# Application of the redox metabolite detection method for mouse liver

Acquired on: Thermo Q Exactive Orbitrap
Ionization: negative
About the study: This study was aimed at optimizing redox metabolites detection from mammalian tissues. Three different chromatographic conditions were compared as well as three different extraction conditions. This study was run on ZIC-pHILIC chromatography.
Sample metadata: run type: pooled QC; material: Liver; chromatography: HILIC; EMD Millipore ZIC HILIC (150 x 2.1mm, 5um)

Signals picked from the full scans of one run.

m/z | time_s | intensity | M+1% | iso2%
671.468 | 111 | 1.6e5 | - | -
698.489 | 111 | 8.6e4 | - | -
536.505 | 111 | 8.5e4 | - | -
695.469 | 111 | 6.5e4 | - | -
415.249 | 111 | 3.1e4 | - | -
840.546 | 112 | 3.4e5 | 50 | -
305.249 | 112 | 1.7e5 | 24 | -
790.543 | 112 | 1.5e5 | 48 | -
864.546 | 112 | 1.5e5 | 47 | -
307.264 | 112 | 1.1e5 | 23 | -
509.289 | 112 | 8.2e4 | 34 | -
742.542 | 112 | 7.5e4 | - | -
93.621 | 112 | 7.0e4 | - | -
331.265 | 112 | 6.6e4 | 37 | -
96.287 | 112 | 6.6e4 | - | -
313.165 | 112 | 6.1e4 | - | -
285.222 | 112 | 5.3e4 | - | -
93.619 | 112 | 5.2e4 | - | -
507.273 | 112 | 5.1e4 | 15 | -
712.496 | 112 | 5.1e4 | - | -
719.468 | 112 | 4.9e4 | 73 | -
153.992 | 112 | 4.4e4 | - | -
84.726 | 112 | 4.3e4 | - | -
337.311 | 112 | 4.2e4 | - | -
116.934 | 112 | 4.0e4 | - | -
341.180 | 112 | 3.9e4 | - | -
240.059 | 112 | 3.7e4 | - | -
381.232 | 112 | 3.5e4 | - | -
758.574 | 112 | 3.4e4 | - | -
310.284 | 112 | 3.3e4 | - | -
96.399 | 112 | 3.2e4 | - | -
295.228 | 112 | 3.1e4 | - | -
96.397 | 112 | 2.8e4 | - | -
301.217 | 113 | 3.3e5 | 21 | -
277.217 | 113 | 2.9e5 | 20 | -
792.544 | 113 | 2.3e5 | 51 | -
697.485 | 113 | 1.2e5 | - | -
377.198 | 113 | 8.0e4 | 29 | -
313.079 | 113 | 7.7e4 | - | -
699.501 | 113 | 6.6e4 | - | -
673.485 | 113 | 6.6e4 | 36 | -
162.958 | 113 | 5.1e4 | - | -
321.220 | 113 | 4.7e4 | - | -
332.006 | 113 | 4.1e4 | - | -
167.038 | 113 | 3.7e4 | - | -
325.148 | 113 | 3.7e4 | - | -
295.265 | 113 | 3.1e4 | - | -
531.273 | 113 | 3.1e4 | - | -
137.024 | 113 | 3.0e4 | - | -
400.217 | 113 | 2.9e4 | - | -
248.080 | 114 | 1.3e5 | - | -
347.035 | 114 | 1.0e5 | - | -
672.471 | 114 | 7.6e4 | - | -
289.980 | 114 | 5.6e4 | - | -
352.971 | 114 | 5.2e4 | - | -
251.202 | 114 | 3.9e4 | - | -
447.135 | 114 | 2.8e4 | - | -
306.985 | 115 | 3.0e5 | 9 | 10
756.559 | 115 | 8.1e4 | - | -
454.969 | 115 | 6.7e4 | - | -
114.936 | 115 | 6.6e4 | - | -
155.993 | 115 | 5.7e4 | - | -
347.187 | 115 | 5.3e4 | - | -
349.009 | 115 | 4.1e4 | - | -
363.182 | 115 | 4.0e4 | - | -
298.979 | 115 | 3.5e4 | - | -
696.473 | 115 | 3.5e4 | - | -
391.025 | 115 | 3.3e4 | - | -
269.131 | 115 | 3.1e4 | - | -
280.953 | 116 | 5.2e4 | - | -
299.259 | 116 | 3.1e4 | - | -
351.979 | 116 | 9.5e4 | - | -
291.003 | 116 | 8.2e4 | - | -
228.014 | 116 | 8.0e4 | - | -
152.989 | 116 | 7.9e4 | - | -
393.192 | 116 | 5.1e4 | - | -
372.186 | 116 | 3.8e4 | - | -
849.608 | 116 | 3.7e4 | - | -
346.170 | 116 | 3.7e4 | - | -
268.236 | 116 | 3.4e4 | - | -
251.096 | 116 | 3.3e4 | - | -
248.582 | 116 | 3.3e4 | - | -
331.192 | 116 | 3.3e4 | - | -
317.990 | 116 | 3.1e4 | - | -
221.182 | 116 | 3.0e4 | - | -
137.036 | 116 | 3.0e4 | - | -
324.091 | 116 | 2.9e4 | - | -
544.268 | 117 | 8.7e4 | 34 | -
297.244 | 117 | 5.0e4 | - | -
269.212 | 117 | 4.3e4 | - | -
334.993 | 117 | 3.5e4 | - | -
393.022 | 117 | 3.2e4 | - | -
373.260 | 118 | 2.4e5 | 21 | -
265.157 | 118 | 2.4e5 | - | -
377.071 | 118 | 1.8e5 | 21 | -
227.997 | 118 | 1.8e5 | - | -
225.186 | 118 | 9.3e4 | - | -
155.000 | 118 | 6.4e4 | - | -
275.008 | 118 | 5.8e4 | - | -
499.308 | 118 | 5.3e4 | - | -
274.001 | 118 | 3.5e4 | - | -
241.072 | 118 | 3.1e4 | - | -
440.953 | 118 | 3.0e4 | - | -
314.951 | 119 | 7.8e4 | - | -
375.276 | 119 | 5.5e4 | 13 | -
366.997 | 119 | 3.1e4 | - | -
239.060 | 119 | 2.5e5 | - | -
547.963 | 119 | 1.9e5 | 30 | 44
763.566 | 119 | 1.3e5 | 44 | -
568.270 | 119 | 1.0e5 | 37 | -
236.096 | 119 | 5.7e4 | - | -
269.176 | 119 | 5.0e4 | - | -
359.244 | 119 | 5.0e4 | - | -
197.155 | 119 | 3.8e4 | - | -
320.993 | 119 | 3.3e4 | - | -
357.265 | 119 | 2.8e4 | - | -
385.224 | 120 | 2.5e5 | 27 | -
497.277 | 120 | 3.9e4 | - | -
316.949 | 120 | 3.2e4 | - | -
343.249 | 120 | 3.1e4 | - | -
269.139 | 121 | 1.1e5 | - | -
794.559 | 121 | 1.0e5 | 50 | -
371.244 | 121 | 9.3e4 | 23 | -
524.299 | 121 | 9.1e4 | 36 | -
211.134 | 121 | 4.4e4 | - | -
231.139 | 121 | 4.0e4 | - | -
389.255 | 121 | 3.7e4 | - | -
183.139 | 121 | 3.5e4 | - | -
271.228 | 121 | 3.4e4 | - | -
722.488 | 121 | 3.0e4 | - | -
280.059 | 121 | 3.0e4 | - | -
266.161 | 121 | 2.9e4 | - | -
598.374 | 121 | 2.8e4 | - | -
500.278 | 122 | 3.8e5 | 32 | -
595.290 | 122 | 5.6e4 | 52 | -
299.027 | 122 | 4.2e4 | - | -
524.278 | 122 | 3.7e5 | - | -
258.008 | 122 | 2.9e5 | 10 | -
628.328 | 122 | 2.7e5 | - | -
371.208 | 122 | 2.6e5 | 19 | -
571.290 | 122 | 1.6e5 | - | -
496.274 | 122 | 1.5e5 | - | -
597.306 | 122 | 7.2e4 | - | -
240.161 | 122 | 6.8e4 | - | -
394.966 | 122 | 5.7e4 | - | -
210.041 | 122 | 5.3e4 | - | -
136.040 | 122 | 3.9e4 | - | -
153.092 | 122 | 3.5e4 | - | -
387.240 | 122 | 3.4e4 | - | -
241.056 | 122 | 3.1e4 | - | -
261.007 | 122 | 3.1e4 | - | -
237.150 | 122 | 2.7e4 | - | -
330.135 | 123 | 3.5e4 | - | -
197.118 | 124 | 5.6e4 | - | -
522.357 | 124 | 5.1e4 | - | -
220.147 | 124 | 4.4e4 | - | -
239.165 | 124 | 4.0e4 | - | -
93.019 | 124 | 3.4e4 | - | -
351.055 | 124 | 3.1e4 | - | -
629.332 | 125 | 8.2e4 | 35 | -
461.268 | 125 | 3.0e4 | - | -
604.327 | 125 | 4.0e5 | 29 | -
437.268 | 125 | 3.4e5 | 24 | 4
185.155 | 125 | 1.9e5 | - | -
476.279 | 125 | 1.6e5 | 30 | -
169.124 | 125 | 1.1e5 | - | -
525.282 | 125 | 1.0e5 | 14 | -
606.343 | 125 | 8.8e4 | 36 | 18
471.312 | 125 | 7.1e4 | 38 | -
463.283 | 125 | 6.9e4 | - | -
457.236 | 125 | 6.6e4 | - | -
459.252 | 125 | 6.4e4 | - | -
226.145 | 125 | 5.8e4 | - | -
253.145 | 125 | 4.5e4 | - | -
572.294 | 125 | 4.2e4 | 15 | -
226.181 | 125 | 4.1e4 | - | -
791.545 | 125 | 4.0e4 | - | -
223.134 | 125 | 3.7e4 | - | -
169.098 | 125 | 3.6e4 | - | -
122.033 | 125 | 3.6e4 | - | -
481.236 | 125 | 3.5e4 | - | -
631.351 | 125 | 3.5e4 | 61 | -
180.989 | 125 | 3.2e4 | - | -
329.191 | 125 | 2.9e4 | - | -
123.056 | 125 | 2.8e4 | - | -
474.261 | 125 | 2.7e4 | - | -
433.237 | 126 | 2.0e5 | 26 | -
411.242 | 126 | 4.3e4 | - | -
316.042 | 127 | 1.8e5 | 16 | 37
185.118 | 127 | 6.1e4 | - | -
578.310 | 127 | 4.7e4 | - | -
612.391 | 127 | 3.9e4 | 21 | -
300.935 | 127 | 3.6e4 | - | -
180.019 | 127 | 2.8e4 | - | -
500.295 | 128 | 3.2e4 | - | -
435.252 | 128 | 3.6e5 | 29 | -
494.326 | 128 | 1.4e5 | 36 | -
501.322 | 128 | 1.2e5 | 33 | -
243.992 | 128 | 1.0e5 | - | -
166.041 | 128 | 9.1e4 | - | -
450.263 | 128 | 8.3e4 | 27 | -
570.343 | 128 | 7.2e4 | - | -
323.040 | 128 | 6.1e4 | - | -
167.038 | 128 | 6.1e4 | - | -
137.967 | 128 | 4.5e4 | - | -
243.103 | 128 | 4.2e4 | - | -
540.330 | 128 | 3.9e4 | - | -
160.062 | 128 | 3.8e4 | - | -
107.050 | 128 | 3.5e4 | - | -
196.025 | 128 | 3.5e4 | - | -
419.257 | 128 | 3.2e4 | - | -
221.155 | 128 | 3.0e4 | - | -
369.229 | 128 | 3.0e4 | - | -
431.218 | 129 | 4.8e4 | - | -
323.049 | 129 | 2.9e4 | - | -
89.024 | 130 | 3.3e5 | - | -
554.312 | 130 | 1.6e5 | - | -
464.278 | 130 | 7.1e4 | - | -
149.010 | 130 | 6.8e4 | - | -
151.077 | 130 | 3.3e4 | - | -
488.310 | 130 | 3.2e4 | - | -
518.325 | 130 | 2.8e4 | - | -
173.118 | 130 | 2.7e4 | - | -
412.117 | 131 | 2.7e5 | 23 | 33
395.055 | 131 | 5.7e4 | - | -
468.250 | 131 | 5.7e4 | - | -
200.129 | 133 | 1.8e5 | - | -
297.171 | 133 | 5.9e4 | 33 | -
407.221 | 133 | 5.7e4 | - | -
233.076 | 133 | 5.6e4 | - | -
555.315 | 133 | 3.8e4 | - | -
242.140 | 133 | 3.7e4 | - | -
379.141 | 133 | 3.1e4 | - | -
239.129 | 133 | 3.1e4 | - | -
254.140 | 133 | 3.1e4 | - | -
111.045 | 133 | 3.0e4 | - | -
167.108 | 133 | 3.0e4 | - | -
457.333 | 133 | 2.7e4 | - | -
487.307 | 134 | 1.0e5 | - | -
361.203 | 134 | 1.9e5 | 27 | -
114.936 | 134 | 8.0e4 | - | -
183.103 | 134 | 4.8e4 | - | -
277.156 | 134 | 4.2e4 | - | -
242.160 | 134 | 4.2e4 | - | -
93.019 | 134 | 3.4e4 | - | -
153.992 | 134 | 2.9e4 | - | -
242.176 | 136 | 2.5e5 | 16 | -
431.231 | 136 | 8.8e4 | 23 | -
516.279 | 136 | 7.6e4 | 43 | 20
151.113 | 136 | 4.1e4 | - | -
489.323 | 136 | 3.1e4 | - | -
91.040 | 136 | 3.0e4 | - | -
103.040 | 136 | 2.9e4 | - | -
345.208 | 137 | 4.3e4 | - | -
186.114 | 137 | 1.8e5 | - | -
187.007 | 137 | 1.2e5 | - | -
163.113 | 137 | 3.9e4 | - | -
92.025 | 137 | 3.3e4 | - | -
143.035 | 137 | 3.1e4 | - | -
320.151 | 137 | 2.9e4 | - | -
256.155 | 137 | 2.9e4 | - | -
123.056 | 137 | 2.9e4 | - | -
221.038 | 139 | 3.2e5 | 12 | 30
153.019 | 139 | 3.2e5 | - | -
207.058 | 139 | 2.0e5 | 12 | 28
473.328 | 139 | 6.7e4 | 43 | -
225.008 | 139 | 5.8e4 | - | -
185.987 | 139 | 5.2e4 | - | -
232.925 | 139 | 4.9e4 | - | -
394.966 | 139 | 4.0e4 | - | -
199.134 | 139 | 3.6e4 | - | -
252.080 | 139 | 3.2e4 | - | -
536.266 | 139 | 3.2e4 | - | -
96.985 | 139 | 3.1e4 | - | -
305.187 | 139 | 3.1e4 | - | -
249.070 | 139 | 3.1e4 | - | -
243.171 | 140 | 5.5e4 | - | -
312.055 | 140 | 2.8e4 | - | -
215.020 | 140 | 2.3e5 | - | -
114.936 | 140 | 8.3e4 | - | -
268.155 | 140 | 5.0e4 | - | -
175.025 | 140 | 3.2e4 | - | -
228.015 | 142 | 6.7e4 | - | -
228.161 | 142 | 3.3e4 | - | -
188.039 | 142 | 3.0e4 | - | -
228.052 | 142 | 2.9e4 | - | -
264.636 | 142 | 2.8e4 | - | -
207.012 | 143 | 2.4e5 | - | -
145.077 | 143 | 1.1e5 | - | -
216.124 | 143 | 6.2e4 | - | -
257.176 | 143 | 6.1e4 | 24 | -
185.028 | 143 | 5.7e4 | - | -
170.028 | 143 | 5.4e4 | - | -
216.052 | 143 | 5.3e4 | - | -
228.124 | 143 | 5.0e4 | - | -
182.010 | 143 | 3.7e4 | - | -
111.020 | 143 | 3.1e4 | - | -
221.182 | 143 | 2.9e4 | - | -
156.030 | 143 | 2.8e4 | - | -
379.060 | 143 | 2.8e4 | - | -
125.024 | 143 | 2.8e4 | - | -
251.086 | 145 | 6.5e4 | - | -
159.103 | 145 | 4.1e4 | - | -
277.029 | 145 | 3.9e4 | - | -
93.019 | 145 | 3.8e4 | - | -
160.062 | 145 | 3.5e4 | - | -
263.140 | 145 | 3.3e4 | - | -
182.989 | 145 | 3.0e4 | - | -
178.999 | 145 | 2.9e4 | - | -
111.045 | 145 | 2.9e4 | - | -
211.134 | 145 | 2.9e4 | - | -
162.023 | 145 | 2.8e4 | - | -
365.234 | 146 | 8.5e4 | 25 | -
378.242 | 146 | 2.9e4 | - | -
125.988 | 146 | 2.9e5 | - | -
138.020 | 146 | 2.9e5 | - | -
161.036 | 146 | 2.9e5 | - | -
344.036 | 146 | 1.9e5 | 21 | -
201.973 | 146 | 1.4e5 | - | -
192.013 | 146 | 1.3e5 | - | -
178.966 | 146 | 1.3e5 | - | -
141.983 | 146 | 1.1e5 | - | -
514.673 | 146 | 1.0e5 | 45 | -
127.985 | 146 | 9.5e4 | - | -
182.046 | 146 | 8.2e4 | - | -
236.002 | 146 | 6.7e4 | - | -
126.996 | 146 | 5.9e4 | - | -
500.658 | 146 | 5.0e4 | 57 | -
391.604 | 146 | 4.8e4 | - | -
501.666 | 146 | 4.8e4 | 32 | -
329.668 | 146 | 4.7e4 | - | -
178.984 | 146 | 4.6e4 | - | -
503.982 | 146 | 4.4e4 | - | -
234.697 | 146 | 4.3e4 | - | -
278.107 | 146 | 4.1e4 | - | -
347.223 | 146 | 3.6e4 | - | -
179.065 | 146 | 3.5e4 | - | -
473.146 | 146 | 3.4e4 | - | -
513.665 | 146 | 3.4e4 | - | -
279.992 | 146 | 3.3e4 | - | -
143.916 | 146 | 3.0e4 | - | -
242.140 | 146 | 2.9e4 | - | -
399.086 | 147 | 1.6e5 | 20 | 35
297.111 | 147 | 4.6e4 | - | -
525.664 | 147 | 3.0e4 | - | -
135.057 | 147 | 3.8e5 | - | -
236.093 | 147 | 3.1e5 | - | -
149.061 | 147 | 1.1e5 | - | -
229.156 | 147 | 1.1e5 | - | -
204.067 | 147 | 1.0e5 | - | -
240.052 | 147 | 9.4e4 | 16 | -
170.082 | 147 | 9.3e4 | - | -
193.035 | 147 | 7.8e4 | - | -
407.281 | 147 | 6.5e4 | 38 | -
264.043 | 147 | 5.7e4 | - | -
241.145 | 147 | 4.5e4 | - | -
127.113 | 147 | 4.5e4 | - | -
209.990 | 147 | 4.4e4 | - | -
213.964 | 147 | 4.3e4 | - | -
179.000 | 147 | 4.1e4 | - | -
342.568 | 147 | 4.1e4 | 50 | -
485.635 | 147 | 3.7e4 | - | -
382.551 | 147 | 3.3e4 | - | -
384.596 | 147 | 3.2e4 | - | -
315.023 | 149 | 5.4e4 | - | -
238.128 | 149 | 3.7e4 | - | -
793.548 | 149 | 3.0e4 | - | -
377.589 | 150 | 5.7e4 | - | -
221.182 | 150 | 3.6e4 | - | -
155.072 | 150 | 3.6e4 | - | -
180.034 | 150 | 3.2e4 | - | -
223.134 | 150 | 2.9e4 | - | -
238.064 | 150 | 2.9e4 | - | -
331.000 | 150 | 2.8e4 | - | -
394.966 | 152 | 6.0e4 | - | -
123.056 | 152 | 3.0e4 | - | -
277.129 | 153 | 1.1e5 | - | -
179.000 | 153 | 4.9e4 | - | -
149.994 | 153 | 4.0e4 | - | -
136.040 | 153 | 3.7e4 | - | -
125.900 | 153 | 2.8e4 | - | -
222.027 | 155 | 1.3e5 | - | -
122.007 | 155 | 1.1e5 | - | -
178.984 | 155 | 4.1e4 | - | -
127.040 | 155 | 3.2e4 | - | -
99.045 | 155 | 3.0e4 | - | -
171.012 | 156 | 1.8e5 | - | -
91.040 | 156 | 2.9e4 | - | -
130.087 | 159 | 5.6e4 | - | -
192.067 | 161 | 6.1e4 | - | -
275.041 | 161 | 4.1e4 | - | -
740.525 | 161 | 3.6e4 | - | -
107.934 | 161 | 3.4e4 | - | -
143.916 | 161 | 3.2e4 | - | -
125.900 | 161 | 3.1e4 | - | -
251.096 | 161 | 3.0e4 | - | -
394.966 | 162 | 4.1e4 | - | -
158.082 | 162 | 3.1e5 | - | -
149.000 | 162 | 2.0e5 | - | -
114.936 | 162 | 9.3e4 | - | -
